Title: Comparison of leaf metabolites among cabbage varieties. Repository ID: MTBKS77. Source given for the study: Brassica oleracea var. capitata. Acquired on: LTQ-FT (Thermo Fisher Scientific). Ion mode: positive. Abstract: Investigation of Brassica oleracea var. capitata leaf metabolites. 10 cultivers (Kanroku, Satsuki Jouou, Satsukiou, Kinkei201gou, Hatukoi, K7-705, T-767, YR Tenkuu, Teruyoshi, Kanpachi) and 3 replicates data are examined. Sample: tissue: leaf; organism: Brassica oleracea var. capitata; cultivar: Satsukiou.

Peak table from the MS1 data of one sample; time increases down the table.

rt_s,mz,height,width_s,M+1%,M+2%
1029,1118.170,1.2e4,12,-,-
1031,817.194,3.3e4,14,-,-
1031,1034.445,3.2e4,24,77,-
1031,449.055,2.5e4,17,-,-
1031,817.212,2.0e4,9,-,-
1031,1101.617,2.0e4,22,63,-
1031,1362.216,1.6e4,9,-,-
1031,246.126,1.5e4,14,-,-
1031,897.080,1.2e4,7,-,-
1032,834.153,1.8e4,14,66,-
1032,737.216,1.6e4,7,-,-
1032,308.000,1.6e4,50,-,-
1032,205.099,1.4e4,23,-,-
1032,223.436,1.1e4,17,-,-
1034,544.014,4.1e4,21,-,-
1034,249.206,2.9e4,14,-,-
1034,834.182,2.2e4,17,-,-
1034,933.176,2.2e4,14,-,-
1034,948.210,2.0e4,17,-,-
1034,931.161,1.6e4,21,-,-
1034,142.097,8.3e3,14,-,-
1034,609.237,6.7e3,16,-,-
1036,484.124,3.9e4,12,-,-
1036,483.106,2.2e4,24,-,-
1036,380.038,1.2e4,17,-,-
1036,483.133,8.6e3,22,-,-
1039,1074.368,1.7e4,21,-,-
1039,224.185,8.6e3,9,-,-
1041,811.401,1.8e4,34,-,-
1041,382.029,1.4e4,28,-,-
1041,378.017,5.6e3,22,-,-
1043,469.352,3.1e4,10,-,-
1043,381.035,2.1e4,24,-,-
1043,811.441,5.5e3,18,-,-
1047,611.263,5.9e3,18,-,-
1049,294.263,9.0e3,21,-,-
1049,610.305,7.5e3,21,-,-
1049,376.017,6.2e3,27,-,-
1051,420.150,1.7e4,11,-,-
1054,536.197,2.4e4,11,-,-
1054,381.035,2.3e4,21,-,-
1054,380.039,1.1e4,18,-,-
1056,551.852,1.7e4,57,-,-
1056,607.264,1.0e4,40,-,-
1058,818.913,1.8e4,68,-,-
1058,224.185,1.7e4,25,-,-
1060,685.269,4.0e4,8,-,-
1060,702.264,2.2e4,8,-,-
1060,470.356,2.2e4,15,-,-
1060,640.286,7.5e3,18,-,-
1062,541.280,1.7e4,76,-,-
1062,1140.655,9.8e3,51,-,-
1062,294.263,9.6e3,16,-,-
1063,319.151,3.2e4,7,-,-
1063,434.202,2.4e4,9,-,-
1063,876.259,2.0e4,9,-,-
1065,810.900,3.8e4,82,23,-
1065,1118.792,5.6e3,12,-,-
1068,1146.753,3.0e4,53,65,-
1068,382.029,1.8e4,44,-,-
1068,142.097,7.0e3,23,-,-
1070,609.269,4.2e4,81,-,-
1070,198.185,1.1e4,11,-,-
1070,657.265,7.8e3,12,-,-
1070,609.235,5.5e3,12,-,-
1072,469.353,4.7e4,57,-,-
1072,224.185,1.5e4,25,-,-
1072,142.097,6.9e3,42,-,-
1074,551.351,2.5e4,52,-,-
1074,611.214,5.8e3,24,-,-
1076,531.170,2.8e4,11,-,-
1076,308.000,1.4e4,34,-,-
1076,199.029,9.2e3,59,-,-
1076,819.415,8.9e3,33,-,-
1076,1101.736,8.8e3,50,-,-
1078,610.273,1.6e4,137,-,-
1078,811.376,1.5e4,76,-,-
1078,1118.764,7.4e3,23,-,-
1078,223.435,7.3e3,10,-,-
1080,195.088,8.9e3,32,-,-
1080,236.180,8.6e3,58,-,-
1080,223.442,7.0e3,18,-,-
1080,610.305,6.7e3,27,-,-
1083,294.263,1.2e4,22,-,-
1085,198.185,1.1e4,9,-,-
1087,610.260,2.0e4,80,-,-
1087,810.453,1.0e4,45,-,-
1087,1148.756,1.0e4,14,-,-
1088,1101.769,6.0e3,22,-,-
1090,266.232,4.4e4,80,16,-
1090,406.164,4.0e4,9,-,-
1090,612.208,2.2e4,76,-,-
1090,1139.651,1.7e4,53,-,-
1090,469.339,6.5e3,35,-,-
1092,493.117,1.3e4,65,-,-
1092,198.185,1.0e4,12,-,-
1094,386.047,2.4e4,10,-,-
1094,495.114,1.5e4,34,-,-
1094,239.212,5.9e3,21,-,-
1094,406.153,5.6e3,30,-,-
1097,236.184,4.7e4,15,-,-
1100,356.134,3.3e4,9,-,-
1100,947.382,2.0e4,10,-,-
1102,339.111,3.8e4,7,22,-
1102,344.115,3.0e4,7,-,-
1102,355.099,2.4e4,17,-,-
1102,294.263,9.6e3,43,-,-
1102,834.407,8.1e3,37,-,-
1102,609.234,5.6e3,11,-,-
1104,308.000,1.3e4,9,-,-
1105,198.185,1.3e4,20,-,-
1105,811.438,8.6e3,15,-,-
1105,266.228,6.6e3,77,-,-
1107,458.126,2.1e4,8,-,-
1107,318.161,1.9e4,11,-,-
1110,1124.680,3.0e4,80,-,-
1113,388.254,2.6e4,7,-,-
1115,373.110,1.5e4,10,-,-
1115,373.103,1.1e4,7,-,-
1117,308.000,1.3e4,20,-,-
1119,399.131,3.2e4,10,-,-
1119,382.029,2.3e4,24,-,-
1119,1101.736,1.0e4,28,-,-
1119,700.301,7.4e3,12,-,-
1120,877.144,3.4e4,9,41,-
1120,974.116,2.4e4,10,-,-
1120,549.042,2.1e4,12,-,-
1120,479.064,2.1e4,9,-,-
1120,501.060,1.8e4,10,-,-
1120,574.024,1.7e4,12,-,-
1120,1049.451,1.6e4,12,114,-
1120,1104.376,1.5e4,11,-,-
1120,1101.619,1.5e4,18,-,-
1120,497.116,1.1e4,12,-,-
1123,1121.730,1.1e4,105,-,-
1123,142.097,1.1e4,37,-,-
1123,1087.278,6.1e3,11,-,-
1125,380.037,1.2e4,28,-,-
1127,224.185,1.6e4,11,-,-
1131,470.104,4.7e4,11,-,-
1131,551.351,2.5e4,17,-,-
1131,308.000,1.3e4,14,-,-
1133,539.612,1.3e4,14,-,-
1133,223.444,8.8e3,14,-,-
1135,369.114,1.7e4,12,-,-
1135,369.109,1.6e4,10,-,-
1135,612.289,9.4e3,50,-,-
1135,387.118,8.5e3,12,-,-
1135,610.305,6.5e3,34,-,-
1141,224.185,1.5e4,19,-,-
1141,207.159,7.5e3,30,-,-
1143,294.263,1.0e4,18,-,-
1143,818.896,5.5e3,21,-,-
1145,249.206,1.9e4,30,-,-
1145,469.347,5.5e3,15,-,-
1147,266.232,4.3e4,50,-,-
1147,1495.822,1.3e4,130,-,-
1147,810.453,8.6e3,34,-,-
1147,376.022,6.1e3,23,-,-
1149,469.353,4.8e4,108,-,-
1149,332.164,9.0e3,8,-,-
1149,657.265,6.9e3,18,-,-
1150,663.185,2.6e4,9,-,-
1150,381.035,2.5e4,20,-,-
1150,904.288,2.1e4,11,-,-
1150,570.217,2.0e4,16,-,-
1150,812.419,9.6e3,54,-,-
1152,811.440,8.2e3,28,-,-
1152,611.266,5.7e3,13,-,-
1155,934.319,1.8e4,7,-,-
1155,324.207,8.3e3,18,-,-
1155,810.954,6.7e3,21,-,-
1157,405.157,2.0e4,6,-,-
1157,239.212,8.9e3,42,-,-
1159,404.161,2.5e4,11,-,-
1159,224.185,1.7e4,25,-,-
1159,142.097,8.2e3,8,-,-
1161,404.150,3.9e4,11,-,-
1161,538.191,3.6e4,8,-,-
1161,1003.474,2.1e4,13,69,-
1161,995.402,2.0e4,11,76,-
1161,495.114,1.8e4,65,-,-
1161,1101.763,6.3e3,26,-,-
1163,249.206,1.9e4,21,-,-
1163,404.226,1.1e4,11,-,-
1165,818.397,1.1e4,27,-,-
1168,387.191,4.7e4,9,-,-
1168,198.185,1.3e4,54,-,-
1168,640.286,9.7e3,19,-,-
1170,540.946,4.1e4,39,-,-
1170,551.351,2.2e4,42,-,-
1170,308.000,1.5e4,38,-,-
1170,377.046,7.2e3,26,-,-
1172,470.357,2.3e4,70,-,-
1172,610.296,1.5e4,20,-,-
1172,1123.599,7.2e3,101,-,-
1172,376.052,5.4e3,13,-,-
1174,235.185,1.2e4,20,-,-
1176,1146.753,2.4e4,120,-,-
1176,904.306,7.4e3,15,-,-
1176,810.954,6.7e3,35,-,-
1178,224.185,1.6e4,14,-,-
1178,811.441,9.8e3,41,-,-
1178,540.603,7.2e3,15,-,-
1178,469.347,7.2e3,31,-,-
1183,382.029,1.9e4,34,-,-
1183,380.038,1.3e4,7,-,-
1183,834.407,9.8e3,20,-,-
1183,223.442,9.4e3,43,-,-
1185,377.038,1.7e4,97,-,-
1187,811.902,1.4e4,47,-,-
1188,531.170,2.5e4,8,-,-
1188,391.284,8.6e3,143,-,-
1190,378.039,4.1e4,50,-,-
1190,359.112,8.5e3,10,-,-
1190,207.159,7.0e3,8,-,-
1192,322.092,2.0e4,9,-,-
1192,199.029,1.1e4,41,-,-
1192,142.097,9.1e3,21,-,-
1194,556.105,1.7e4,9,-,-
1194,249.206,1.4e4,12,-,-
1194,309.997,1.1e4,136,-,-
1197,1104.703,9.5e3,22,-,-
1199,470.343,6.2e3,16,-,-
1201,353.144,2.2e4,8,-,-
1201,380.039,1.0e4,20,-,-
1201,377.048,6.2e3,12,-,-
1201,612.185,6.2e3,12,-,-
1203,625.275,2.2e4,110,-,-
1203,370.170,1.7e4,8,-,-
1203,641.270,1.4e4,29,-,-
1203,1148.760,7.7e3,23,-,-
1203,540.593,6.0e3,26,-,-
1205,266.232,4.5e4,85,-,-
1205,469.347,6.2e3,18,-,-
1207,469.339,7.2e3,84,-,-
1207,381.026,5.8e3,11,-,-
1209,612.289,9.4e3,82,-,-
1209,1118.798,7.5e3,25,-,-
1209,195.087,7.1e3,39,-,-
1211,382.029,2.0e4,69,-,-
1211,249.206,1.6e4,12,-,-
1211,142.097,1.1e4,25,-,-
1213,239.212,8.5e3,25,-,-
1213,199.029,7.6e3,14,-,-
1213,267.236,7.5e3,24,-,-
1215,541.281,1.8e4,20,-,-
1215,405.196,1.3e4,23,-,-
1215,1121.731,1.1e4,27,-,-
1217,818.396,5.8e3,20,-,-
1221,355.102,3.0e4,9,-,-
1221,380.037,1.4e4,30,-,-
1221,249.206,1.3e4,16,-,-
1223,294.264,1.3e4,115,-,-
1223,607.264,1.3e4,35,-,-
1223,1118.764,7.1e3,75,-,-
1226,369.117,2.8e4,9,-,-
1226,531.170,2.1e4,10,-,-
1228,399.122,4.8e4,9,-,-
1228,496.105,4.5e4,10,-,-
1228,513.132,3.0e4,8,-,-
1228,772.228,1.2e4,9,-,-
1230,251.083,3.2e4,9,-,-
1230,381.035,2.9e4,41,-,-
1230,251.080,2.2e4,9,-,-
1230,223.444,9.5e3,10,-,-
1233,551.351,2.2e4,28,-,-
1235,377.046,8.0e3,52,-,-
1237,249.206,1.5e4,16,-,-
1237,1119.765,8.2e3,46,-,-
1237,469.360,5.8e3,18,-,-
1237,818.369,5.8e3,18,-,-
1240,1147.756,2.2e4,28,-,-
1240,609.234,7.8e3,76,-,-
1240,818.896,6.0e3,18,-,-
1240,382.039,5.6e3,20,-,-
1242,540.243,1.9e4,8,-,-
1242,198.185,1.1e4,16,-,-
1242,610.296,1.1e4,18,-,-
1242,266.227,8.5e3,72,-,-
1242,540.927,6.6e3,16,-,-
1244,269.810,9.5e3,14,-,-
1244,360.150,7.1e3,23,-,-
1244,266.235,6.1e3,23,-,-
1246,309.997,1.1e4,33,-,-
1247,1119.648,1.3e4,123,-,-
1247,207.159,8.3e3,19,-,-
1249,224.185,2.0e4,28,-,-
1249,142.097,9.8e3,42,-,-
1249,812.418,9.5e3,30,-,-
1251,469.353,4.7e4,17,-,-
1251,381.035,2.4e4,21,-,-
1254,834.908,8.1e3,29,-,-
1254,810.348,6.6e3,24,-,-
1256,818.397,1.0e4,30,-,-
1256,626.280,6.3e3,10,-,-
1258,198.185,1.1e4,18,-,-
1258,199.029,9.5e3,19,-,-
1258,611.262,6.5e3,17,-,-
1259,575.196,3.2e4,7,-,-
1259,437.136,3.2e4,8,-,-
1259,916.385,2.5e4,11,46,-
1259,473.201,2.2e4,7,-,-
1259,308.106,1.1e4,7,-,-
1259,811.439,7.2e3,98,-,-
1261,308.110,1.8e4,8,-,-
1261,380.038,1.6e4,20,-,-
1263,1000.433,3.3e4,10,-,-
1263,608.385,2.2e4,8,-,-
1263,249.206,2.0e4,41,-,-
1263,376.021,6.9e3,32,-,-
1263,239.212,6.9e3,45,-,-
1264,1000.148,1.4e4,13,-,-
1264,810.955,7.3e3,65,-,-
1267,1110.366,3.5e4,8,-,-
1267,142.097,1.2e4,17,-,-
1269,202.089,2.3e4,13,-,-
1269,202.087,1.4e4,13,-,-
1269,469.339,8.5e3,13,-,-
1271,266.232,4.1e4,12,-,-
1271,381.035,2.2e4,10,-,-
1271,495.114,2.0e4,76,-,-
1271,202.091,1.1e4,7,-,-
1274,309.997,9.2e3,22,-,-
1274,195.087,7.0e3,21,-,-
1274,611.277,6.3e3,15,-,-
1274,834.408,6.0e3,24,-,-
1278,737.229,4.2e4,8,-,-
1278,198.185,1.2e4,12,-,-
1281,376.042,4.2e4,258,-,-
1281,1132.738,7.2e3,45,-,-
1283,281.095,2.0e4,9,-,-
1283,308.000,1.7e4,53,-,-
1285,386.148,1.9e4,8,-,-
1285,382.029,1.8e4,32,-,-
1285,249.206,1.8e4,9,-,-
1285,309.997,1.4e4,19,-,-
1285,1104.704,9.1e3,60,-,-
1287,198.185,1.2e4,39,-,-
1287,142.097,1.1e4,27,-,-
1289,199.029,9.9e3,75,-,-
1290,726.359,2.2e4,105,-,-
1290,812.414,1.2e4,16,-,-
1290,1118.764,8.5e3,36,96,-
1295,818.367,8.7e3,38,-,-
1295,223.446,8.3e3,25,-,-
1297,266.232,4.4e4,27,-,-
1297,446.291,1.6e4,14,-,-
1297,640.286,8.9e3,27,-,-
1299,212.118,2.2e4,19,-,-
1299,224.185,1.6e4,27,-,-
1299,359.751,1.0e4,18,-,-
1299,359.743,9.1e3,18,-,-
1301,541.280,2.8e4,10,-,-
1301,1112.968,1.9e4,8,77,-
1301,539.614,1.2e4,8,-,-
1303,381.035,2.8e4,10,-,-
1303,611.263,7.4e3,25,-,-
1303,834.909,6.7e3,17,-,-
1305,758.250,4.9e4,10,-,-
1305,382.029,2.2e4,12,-,-
1305,469.339,7.0e3,27,-,-
1310,540.604,1.0e4,29,-,-
1310,540.593,7.2e3,25,-,-
1311,381.035,2.1e4,9,-,-
1311,380.037,1.1e4,36,-,-
1311,818.395,6.7e3,22,-,-
1313,612.289,8.7e3,67,-,-
1313,267.236,8.5e3,18,-,-
1315,551.351,2.7e4,72,-,-
1315,324.207,9.6e3,74,-,-
1315,215.849,8.7e3,22,-,-
1315,811.878,8.4e3,14,-,-
1317,610.274,1.9e4,128,-,-
1317,1101.764,6.6e3,21,-,-
1319,381.035,2.9e4,23,-,-
1319,249.206,1.5e4,35,-,-
1319,539.617,1.3e4,41,-,-
1319,834.406,9.1e3,14,-,-
1319,811.899,8.6e3,48,-,-
1321,469.353,5.0e4,31,-,-
1321,223.444,8.1e3,39,-,-
1321,818.897,8.0e3,20,-,-
1321,611.212,6.4e3,23,-,-
1324,308.000,1.5e4,14,-,-
1330,359.746,1.2e4,20,-,-
1330,142.097,1.1e4,14,-,-
1332,249.206,2.2e4,11,-,-
1332,382.029,1.9e4,20,-,-
1332,727.363,9.5e3,58,-,-
1332,1118.763,8.1e3,27,-,-
1333,235.173,6.1e3,60,-,-
1335,224.185,1.7e4,25,-,-
1335,539.631,1.1e4,24,-,-
1338,1139.651,2.3e4,146,-,-
1338,382.029,2.1e4,10,-,-
1338,207.159,7.2e3,18,-,-
1338,1123.719,6.5e3,16,-,-
1340,269.814,1.1e4,27,-,-
1340,610.305,1.0e4,128,-,-
